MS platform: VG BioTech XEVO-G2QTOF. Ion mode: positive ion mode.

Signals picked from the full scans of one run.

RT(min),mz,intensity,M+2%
0.10,97.973,8.1e1,-
0.14,97.969,3.7e1,-
0.27,97.969,6.4e1,-
0.29,97.966,8.1e1,-
0.36,97.968,8.6e1,-
0.56,141.960,6.1e1,-
0.56,97.966,3.4e1,-
0.99,144.013,6.9e1,-
1.00,179.049,4.8e2,-
1.02,116.015,1.3e2,-
1.02,162.021,1.2e2,-
1.02,130.048,7.6e1,-
1.38,68.998,8.0e1,-
1.47,111.006,1.3e2,-
2.16,163.038,2.6e2,-
2.29,120.080,6.1e2,-
2.43,163.038,3.2e2,-
2.45,220.115,2.0e2,-
2.45,90.056,5.5e1,-
2.70,163.038,5.1e2,-
2.71,355.102,1.2e2,-
2.79,157.049,1.0e2,-
2.94,325.079,4.5e1,-
3.07,163.039,7.8e3,-
3.07,117.032,4.8e2,-
3.07,355.099,3.4e2,-
3.10,135.043,5.4e2,-
3.12,89.038,8.4e1,-
3.13,117.040,1.1e2,-
3.19,355.107,4.6e1,-
3.39,117.035,9.6e1,-
3.40,163.038,1.1e3,-
3.40,145.027,7.1e1,-
3.60,135.042,3.1e1,-
3.72,932.244,3.8e2,-
3.82,91.053,7.9e1,-
4.06,304.047,4.5e2,-
4.07,305.059,1.9e2,-
4.08,303.051,5.5e3,-
4.08,229.046,9.9e1,-
